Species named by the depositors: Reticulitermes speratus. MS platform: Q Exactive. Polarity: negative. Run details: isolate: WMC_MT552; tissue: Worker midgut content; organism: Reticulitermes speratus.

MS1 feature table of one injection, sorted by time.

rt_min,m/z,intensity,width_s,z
19.96,608.8100,1.5e4,43,-
19.96,566.7727,1.5e4,25,-
19.96,452.8466,1.4e4,38,-
19.96,434.1648,1.4e4,31,-
19.99,437.3383,2.8e4,10,-
19.99,601.7938,1.9e4,47,-
19.99,294.9541,1.8e4,89,-
19.99,342.8545,1.5e4,38,-
20.03,457.8606,1.7e4,16,-
20.03,387.8332,1.5e4,12,-
20.05,220.9859,1.4e4,34,-
20.07,376.8912,1.9e4,67,-
20.07,498.7837,1.9e4,21,-
20.07,488.8781,1.7e4,12,-
20.10,227.8940,1.5e4,56,-
20.13,248.9093,2.7e4,118,-
20.13,473.8377,2.0e4,63,-
20.15,379.8663,1.5e4,58,-
20.15,343.0450,1.5e4,26,-
20.18,430.8852,1.7e4,92,-
20.18,542.8221,1.5e4,26,-
20.18,634.7604,1.5e4,19,-
20.20,421.8417,2.6e4,19,-
20.20,459.8748,2.0e4,147,-
20.23,333.8945,2.3e4,38,-
20.23,487.8105,1.9e4,53,-
20.23,343.8934,1.6e4,58,-
20.25,488.8083,3.0e4,18,-
20.25,534.8033,2.5e4,15,1
20.25,556.7951,2.3e4,29,-
20.25,466.8165,2.3e4,54,-
20.25,602.7931,2.3e4,43,-
20.25,248.8874,2.0e4,72,-
20.25,324.9082,2.0e4,44,-
20.25,277.1444,1.8e4,70,-
20.25,417.8552,1.7e4,37,-
20.25,377.9380,1.7e4,30,-
20.25,340.8547,1.5e4,23,-
20.25,442.8827,1.4e4,38,-
20.25,440.8406,1.4e4,23,-
